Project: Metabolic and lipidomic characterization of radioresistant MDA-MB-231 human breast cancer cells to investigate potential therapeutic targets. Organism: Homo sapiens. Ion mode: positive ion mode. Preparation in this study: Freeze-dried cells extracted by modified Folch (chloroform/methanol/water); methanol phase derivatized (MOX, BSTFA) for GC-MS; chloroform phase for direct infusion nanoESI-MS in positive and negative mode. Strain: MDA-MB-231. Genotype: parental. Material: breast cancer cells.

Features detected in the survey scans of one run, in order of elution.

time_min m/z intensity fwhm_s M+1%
1.00 812.6 2.2e4 9 -
1.00 791.0 2.1e4 11 -
1.00 1168.3 2.1e4 4 -
1.00 1033.2 2.0e4 6 -
1.00 807.4 1.8e4 3 -
1.00 1026.1 1.7e4 1 -
1.00 685.0 1.7e4 4 -
1.00 627.3 1.7e4 3 -
1.00 794.9 1.6e4 2 -
1.01 748.5 2.3e4 5 70
1.01 807.2 1.8e4 2 -
1.01 676.1 1.6e4 8 -
1.01 1061.9 1.6e4 4 -
1.01 815.3 2.5e4 23 -
1.01 800.0 2.4e4 2 -
1.01 610.3 2.4e4 3 -
1.01 615.0 2.1e4 7 -
1.01 986.5 2.0e4 5 -
1.01 825.0 2.0e4 7 -
1.01 596.9 1.8e4 4 -
1.01 627.5 1.8e4 1 -
1.01 706.8 1.7e4 1 -
1.01 580.5 1.6e4 6 -
1.01 734.7 2.9e4 1 -
1.01 504.7 2.6e4 3 -
1.01 776.4 2.2e4 0 -
1.01 799.5 2.0e4 4 -
1.01 719.5 1.8e4 2 -
1.01 798.5 1.8e4 4 -
1.01 805.9 1.7e4 4 -
1.01 1072.0 1.7e4 4 -
1.01 626.1 1.6e4 6 -
1.01 533.3 1.6e4 3 -
1.01 795.6 2.2e4 2 -
1.01 531.8 1.9e4 4 -
1.01 1046.4 1.8e4 1 -
1.01 627.7 1.8e4 1 -
1.01 598.9 1.8e4 4 -
1.01 1032.8 1.7e4 2 -
1.01 774.1 1.6e4 6 -
1.01 703.0 1.6e4 3 -
1.01 721.4 2.5e4 8 -
1.01 598.3 2.2e4 2 -
1.01 769.6 1.9e4 3 -
1.01 643.1 1.7e4 2 -
1.01 809.1 1.6e4 2 -
1.02 532.1 3.3e4 4 -
1.02 562.7 1.9e4 1 -
1.02 522.4 1.9e4 8 -
1.02 1041.4 1.9e4 2 -
1.02 836.1 1.8e4 17 -
1.02 945.1 1.8e4 2 -
1.02 706.5 2.5e4 8 -
1.02 592.8 2.4e4 5 -
1.02 1034.2 2.3e4 7 -
1.02 617.1 2.2e4 3 -
1.02 735.5 2.2e4 7 -
1.02 594.0 2.0e4 4 -
1.02 809.8 2.0e4 8 -
1.02 624.2 2.0e4 2 -
1.02 671.2 1.7e4 7 -
1.02 1154.9 1.7e4 5 81
1.02 772.6 2.1e4 4 70
1.02 1069.8 1.9e4 1 -
1.02 684.1 1.7e4 4 -
1.02 1010.2 3.5e4 2 -
1.02 817.0 2.9e4 2 -
1.02 794.5 2.5e4 5 -
1.02 834.8 2.1e4 9 -
1.02 733.1 2.0e4 1 -
1.02 624.4 1.7e4 4 -
1.02 1041.6 1.6e4 9 -
1.02 1000.1 1.6e4 1 -
1.02 1168.6 1.9e4 0 -
1.02 1044.7 1.8e4 3 -
1.03 768.5 2.6e4 9 -
1.03 706.7 1.9e4 1 -
1.03 730.6 1.9e4 4 -
1.03 684.1 1.9e4 2 -
1.03 585.2 1.9e4 2 -
1.03 850.5 1.8e4 2 -
1.03 600.5 1.8e4 9 -
1.03 1015.2 1.7e4 5 -
1.03 895.8 2.9e4 7 -
1.03 576.1 2.6e4 4 -
1.03 748.5 2.2e4 5 -
1.03 1007.4 2.0e4 5 66
1.03 735.4 1.9e4 6 -
1.03 670.8 1.8e4 3 -
1.03 835.9 1.7e4 1 -
1.03 1009.6 3.4e4 3 -
1.03 746.8 3.4e4 2 60
1.03 810.4 2.5e4 6 -
1.03 625.0 2.0e4 9 -
1.03 578.5 3.3e4 4 -
1.03 815.3 2.6e4 1 -
1.03 796.6 2.5e4 9 -
1.03 1039.6 2.3e4 9 -
1.03 823.7 1.9e4 3 -
1.03 1088.4 1.9e4 3 -
1.03 1044.4 1.8e4 6 -
1.03 811.9 1.7e4 2 -
1.03 825.2 1.7e4 1 -
1.03 703.5 2.4e4 4 -
1.03 806.5 2.2e4 9 -
1.03 706.1 2.1e4 2 59
1.03 809.5 2.0e4 2 -
1.03 1056.4 2.0e4 3 -
1.04 832.8 2.5e4 8 -
1.04 608.0 2.0e4 4 -
1.04 1033.5 1.8e4 1 -
1.04 987.1 1.8e4 2 -
1.04 1087.2 1.8e4 2 -
1.04 821.6 1.7e4 2 -
1.04 732.1 2.2e4 1 -
1.04 805.5 2.1e4 3 -
1.04 627.3 1.8e4 3 -
1.04 810.2 1.8e4 1 -
1.04 1156.8 1.7e4 3 -
1.04 671.5 1.6e4 3 -
1.04 1009.1 3.5e4 5 -
1.04 817.0 3.1e4 8 -
1.04 809.7 2.5e4 2 -
1.04 1034.8 2.0e4 7 -
1.04 593.4 1.7e4 1 -
1.05 1014.0 2.9e4 4 63
1.05 746.2 2.5e4 1 -
1.05 1088.8 2.0e4 1 -
1.05 815.3 2.1e4 1 -
1.05 592.3 2.1e4 9 -
1.05 897.3 2.0e4 3 -
1.05 772.6 1.9e4 2 -
1.05 1088.0 1.7e4 2 -
1.05 985.5 2.7e4 1 -
1.05 746.9 2.4e4 1 -
1.05 579.3 2.3e4 4 -
1.05 791.2 1.8e4 5 -
1.05 817.6 3.1e4 8 -
1.05 577.2 2.2e4 5 -
1.05 775.3 2.1e4 8 -
1.05 831.8 1.9e4 3 -
1.05 592.3 1.7e4 1 -
1.05 834.2 1.6e4 2 -
1.05 823.1 1.6e4 1 -
1.05 595.1 3.3e4 3 -
1.05 1014.6 3.1e4 6 40
1.05 610.6 3.1e4 14 -
1.05 795.6 2.9e4 4 -
1.05 768.6 2.5e4 7 -
1.05 576.6 2.4e4 12 -
1.05 565.1 1.9e4 5 -
1.05 669.1 1.8e4 1 -
1.05 812.7 1.8e4 2 -
1.05 834.6 1.7e4 4 -
1.05 777.4 1.7e4 6 79
1.05 773.0 1.7e4 1 -
1.05 1086.1 1.7e4 1 -
1.05 615.1 1.6e4 3 -
1.06 734.6 3.1e4 2 -
1.06 704.5 2.3e4 12 -
1.06 562.4 1.7e4 3 -
1.06 1039.8 1.7e4 2 -
1.06 824.3 1.6e4 3 -
1.06 796.6 2.5e4 5 -
1.06 1168.5 2.1e4 3 -
1.06 835.3 2.0e4 6 -
1.06 757.7 1.7e4 2 -
1.06 670.7 1.6e4 5 -
1.06 504.5 2.4e4 2 -
1.06 1044.1 1.8e4 7 -
1.06 1060.0 1.7e4 1 -
1.06 533.2 1.6e4 2 -
1.06 1087.6 1.6e4 2 -
1.06 609.0 2.9e4 6 -
1.06 532.5 2.1e4 3 -
1.06 775.5 2.0e4 7 -
1.06 608.2 1.8e4 8 -
1.06 825.1 1.7e4 1 -
1.06 642.1 1.7e4 3 -
1.06 780.4 1.6e4 3 -
1.06 960.2 2.0e4 4 -
1.06 791.3 1.8e4 5 -
1.06 1131.0 1.7e4 1 -
1.07 730.6 2.5e4 2 61
1.07 707.5 1.9e4 7 -
1.07 768.9 1.9e4 2 -
1.07 1058.0 1.8e4 15 49
1.07 1156.1 1.7e4 1 87
1.07 793.0 1.6e4 1 -
1.07 895.8 3.2e4 6 -
1.07 609.3 3.0e4 24 -
1.07 579.4 2.7e4 3 -
1.07 718.5 2.6e4 5 -
1.07 796.2 2.4e4 5 -
1.07 746.1 2.3e4 1 -
1.07 1015.4 1.9e4 2 -
1.07 1071.6 1.7e4 1 -
1.07 592.0 1.7e4 5 -
1.07 1043.1 1.6e4 2 -
1.07 824.6 2.7e4 10 -
